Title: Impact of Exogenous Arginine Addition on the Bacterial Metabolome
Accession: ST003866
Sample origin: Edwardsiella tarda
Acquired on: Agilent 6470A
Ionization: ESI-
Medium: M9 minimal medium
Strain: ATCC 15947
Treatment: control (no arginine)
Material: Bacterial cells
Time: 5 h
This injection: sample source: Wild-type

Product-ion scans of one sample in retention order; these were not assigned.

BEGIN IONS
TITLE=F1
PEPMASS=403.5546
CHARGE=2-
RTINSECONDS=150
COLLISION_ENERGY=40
267.2322 100
220.4020 70
78.9579 52
134.0464 27
252.9308 20
152.9950 18
473.8031 16
109.8278 16
83.9381 15
192.3803 14
250.5925 14
92.7113 12
END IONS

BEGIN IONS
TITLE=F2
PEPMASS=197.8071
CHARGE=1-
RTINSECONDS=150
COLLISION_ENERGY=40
162.8381 100
197.8072 80
103.9189 50
160.8409 33
122.8929 25
123.9007 12
141.9115 12
169.9062 8
87.9242 7
142.9453 6
114.9503 5
108.9135 4
61.9871 4
98.9556 4
108.9341 3
183.9125 2
141.9487 2
170.9399 2
112.9843 2
END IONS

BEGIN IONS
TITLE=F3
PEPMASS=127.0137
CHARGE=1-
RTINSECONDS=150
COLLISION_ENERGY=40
127.0135 100
86.0235 9
100.0389 6
83.0495 5
81.9514 4
END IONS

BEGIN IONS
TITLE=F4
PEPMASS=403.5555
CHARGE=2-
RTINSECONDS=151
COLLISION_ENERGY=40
267.2317 100
78.9578 75
221.5978 63
221.6237 30
152.9945 27
134.0457 23
377.8726 18
180.6413 18
59.1172 18
88.4589 16
END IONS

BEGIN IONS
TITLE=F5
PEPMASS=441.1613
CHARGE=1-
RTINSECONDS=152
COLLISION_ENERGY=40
219.1018 100
186.2340 12
266.7040 10
92.0563 10
END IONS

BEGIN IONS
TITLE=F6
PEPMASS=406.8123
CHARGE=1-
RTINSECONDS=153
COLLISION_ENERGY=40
221.6183 100
56.0755 27
57.8490 27
184.7239 26
65.4247 26
144.8328 26
108.6334 23
57.3364 21
89.2911 21
END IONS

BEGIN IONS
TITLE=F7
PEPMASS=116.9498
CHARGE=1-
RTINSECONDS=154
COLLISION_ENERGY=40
99.9246 100
100.9247 11
116.9497 7
73.0283 3
END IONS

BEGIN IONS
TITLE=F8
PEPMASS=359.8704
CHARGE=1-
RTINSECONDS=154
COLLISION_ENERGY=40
221.6009 100
275.8487 32
291.8816 31
186.5247 30
76.2319 28
95.0618 27
51.5550 25
115.7421 25
59.4691 24
60.5805 23
END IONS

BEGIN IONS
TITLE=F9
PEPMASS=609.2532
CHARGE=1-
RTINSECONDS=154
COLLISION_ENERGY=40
128.0345 100
517.1292 34
146.0445 29
601.7665 28
END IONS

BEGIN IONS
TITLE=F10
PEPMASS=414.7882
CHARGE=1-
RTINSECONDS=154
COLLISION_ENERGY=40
258.8225 100
278.8508 57
346.8023 43
377.9971 40
302.8113 40
156.9711 35
END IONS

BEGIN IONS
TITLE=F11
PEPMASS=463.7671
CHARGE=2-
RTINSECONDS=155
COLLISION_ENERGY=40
267.2319 100
224.8403 17
218.4833 15
283.8014 15
224.8622 13
218.5282 11
99.0422 11
176.8259 11
469.7446 11
129.9991 11
78.9575 10
71.6646 10
80.6179 9
END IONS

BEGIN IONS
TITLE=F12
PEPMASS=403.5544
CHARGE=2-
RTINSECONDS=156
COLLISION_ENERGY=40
267.2329 100
78.9578 56
224.8421 22
134.0456 18
218.9962 18
662.3330 17
142.7529 15
224.8646 14
75.0642 14
121.5242 13
219.0550 13
58.1710 12
END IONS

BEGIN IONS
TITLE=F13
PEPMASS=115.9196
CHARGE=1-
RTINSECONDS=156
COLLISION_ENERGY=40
99.9247 100
115.9197 98
73.0282 7
END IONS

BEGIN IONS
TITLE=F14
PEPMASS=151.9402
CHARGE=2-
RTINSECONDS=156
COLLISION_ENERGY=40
108.9874 100
103.9191 60
219.9428 48
219.9156 40
110.0235 31
64.9976 29
64.9446 26
107.9500 25
124.0393 24
67.0178 19
109.0153 17
82.0287 16
273.5682 14
294.1975 14
80.1079 13
245.6510 12
137.5826 12
68.8049 12
END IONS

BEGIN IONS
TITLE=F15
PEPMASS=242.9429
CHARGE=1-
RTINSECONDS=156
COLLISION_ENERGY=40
174.9551 100
146.9601 79
118.9653 16
122.8926 6
94.8833 6
164.8940 6
134.8925 6
224.1099 5
END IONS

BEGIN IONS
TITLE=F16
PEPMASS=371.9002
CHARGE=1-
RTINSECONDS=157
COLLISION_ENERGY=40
219.5527 100
235.9263 65
103.9188 34
109.6226 20
163.8489 20
104.3342 20
179.5498 17
END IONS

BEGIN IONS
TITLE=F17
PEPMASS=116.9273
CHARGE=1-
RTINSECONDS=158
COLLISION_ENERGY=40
116.9276 100
99.9246 17
73.0282 2
100.9249 2
END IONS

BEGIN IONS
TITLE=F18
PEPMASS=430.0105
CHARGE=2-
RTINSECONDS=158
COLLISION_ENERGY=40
78.9580 100
222.4527 68
241.6536 21
79.2052 20
610.3742 19
288.5339 18
70.8512 18
106.7782 18
530.5438 18
147.2860 17
67.3120 17
97.5006 17
228.7599 17
190.2998 17
74.6945 17
86.0468 17
66.6491 16
133.3596 16
62.9024 15
END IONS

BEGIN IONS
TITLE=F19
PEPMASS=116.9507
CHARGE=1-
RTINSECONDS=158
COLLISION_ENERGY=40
99.9246 100
73.0282 13
100.9247 10
116.9540 6
END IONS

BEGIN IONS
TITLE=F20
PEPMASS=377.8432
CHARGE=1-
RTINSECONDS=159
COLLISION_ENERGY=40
219.9581 100
99.9242 28
103.9184 21
164.7785 17
113.4855 15
55.5870 15
173.6430 14
55.1024 14
163.6976 14
67.6159 14
98.4167 14
END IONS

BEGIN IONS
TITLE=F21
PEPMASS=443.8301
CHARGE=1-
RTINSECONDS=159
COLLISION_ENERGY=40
247.7926 100
293.7809 95
270.1026 95
85.9192 91
52.0410 87
118.0249 87
END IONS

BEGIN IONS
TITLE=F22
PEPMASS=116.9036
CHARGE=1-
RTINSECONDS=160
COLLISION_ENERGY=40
99.9246 100
73.0282 9
100.9248 9
116.8997 4
END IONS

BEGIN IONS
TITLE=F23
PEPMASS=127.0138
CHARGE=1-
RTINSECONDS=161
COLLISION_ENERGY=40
127.0135 100
86.0233 11
99.0073 8
100.0391 6
58.9635 4
112.0244 4
END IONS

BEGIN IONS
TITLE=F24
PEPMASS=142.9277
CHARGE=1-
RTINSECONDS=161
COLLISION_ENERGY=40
75.0074 100
113.9245 27
111.1789 26
98.2177 25
54.5006 23
93.3829 23
78.3077 22
59.2129 21
END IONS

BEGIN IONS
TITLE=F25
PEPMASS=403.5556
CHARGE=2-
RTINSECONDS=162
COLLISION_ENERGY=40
267.2331 100
78.9577 66
219.0264 23
224.8400 21
289.8881 19
134.0454 18
398.3443 18
261.8903 18
445.2064 15
END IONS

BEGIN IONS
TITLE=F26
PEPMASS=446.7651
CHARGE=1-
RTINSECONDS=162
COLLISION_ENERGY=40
223.2022 100
223.1808 59
117.0899 53
397.1699 47
130.8822 46
53.8989 46
51.9918 45
116.8896 44
119.0725 43
END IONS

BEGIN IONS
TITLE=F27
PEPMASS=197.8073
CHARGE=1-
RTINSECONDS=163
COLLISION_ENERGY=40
162.8382 100
197.8073 80
103.9189 52
160.8411 41
122.8930 24
141.9117 15
130.0499 11
123.9008 10
87.9239 10
169.9063 9
142.9453 6
98.9554 4
108.9136 4
112.0390 4
141.9497 3
170.9400 3
114.9505 3
61.9871 2
135.9008 2
END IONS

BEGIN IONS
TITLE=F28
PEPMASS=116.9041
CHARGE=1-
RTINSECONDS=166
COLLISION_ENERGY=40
99.9246 100
100.9247 9
73.0283 4
END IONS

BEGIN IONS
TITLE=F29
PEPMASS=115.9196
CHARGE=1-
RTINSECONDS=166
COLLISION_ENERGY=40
115.9196 100
99.9246 99
73.0282 3
END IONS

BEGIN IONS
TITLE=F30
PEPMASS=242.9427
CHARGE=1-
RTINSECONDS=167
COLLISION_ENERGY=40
174.9550 100
146.9600 88
118.9652 17
187.9819 6
147.8542 6
END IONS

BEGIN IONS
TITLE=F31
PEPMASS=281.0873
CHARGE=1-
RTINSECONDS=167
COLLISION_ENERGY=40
221.2330 100
103.9190 46
115.9198 35
164.9307 27
218.8686 26
134.8937 19
130.8869 19
END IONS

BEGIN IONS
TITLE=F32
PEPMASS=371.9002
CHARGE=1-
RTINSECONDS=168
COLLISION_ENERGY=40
235.9249 100
224.0657 67
224.0872 54
103.9194 53
END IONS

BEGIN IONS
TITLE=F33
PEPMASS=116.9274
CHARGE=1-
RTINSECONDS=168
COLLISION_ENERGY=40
116.9276 100
99.9245 17
100.9246 1
73.0283 1
END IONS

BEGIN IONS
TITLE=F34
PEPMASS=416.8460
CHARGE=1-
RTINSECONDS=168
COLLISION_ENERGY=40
219.0183 100
115.9189 14
281.2143 13
260.8187 13
375.6971 11
168.9662 11
71.0539 11
END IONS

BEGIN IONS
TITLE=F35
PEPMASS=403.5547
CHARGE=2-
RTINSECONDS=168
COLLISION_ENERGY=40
267.2320 100
218.7652 86
78.9578 65
218.7921 34
303.4596 18
261.8893 17
83.3678 16
582.1367 14
119.5358 14
81.8323 13
100.7496 13
320.1422 13
62.5080 12
END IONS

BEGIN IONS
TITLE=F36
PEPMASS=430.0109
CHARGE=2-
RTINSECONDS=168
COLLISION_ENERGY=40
78.9577 100
221.6387 65
732.4250 19
131.9168 19
501.7309 18
314.6745 17
163.8244 17
638.3663 17
128.3065 15
END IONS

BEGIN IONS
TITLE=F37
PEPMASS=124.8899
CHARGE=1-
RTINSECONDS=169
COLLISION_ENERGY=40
124.8902 100
55.0291 32
97.0281 29
114.1149 22
69.0333 22
END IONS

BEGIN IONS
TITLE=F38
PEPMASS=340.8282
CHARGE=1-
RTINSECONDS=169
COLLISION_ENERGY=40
224.8455 100
219.7088 57
305.7357 53
139.1125 50
52.8128 45
END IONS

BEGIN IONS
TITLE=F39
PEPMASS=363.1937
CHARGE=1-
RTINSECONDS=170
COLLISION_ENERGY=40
99.9244 100
219.9887 63
227.2011 59
220.0156 53
202.9281 40
115.9194 38
344.8666 27
116.9270 26
316.8689 22
257.9626 21
214.2503 21
100.9319 21
237.0763 19
68.9340 18
76.0523 18
84.9376 16
END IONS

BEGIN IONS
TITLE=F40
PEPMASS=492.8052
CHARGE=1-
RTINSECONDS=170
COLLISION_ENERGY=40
267.2326 100
356.8300 67
224.8612 63
419.4167 60
307.3031 56
299.2971 52
260.9044 51
156.1328 51
60.0171 49
END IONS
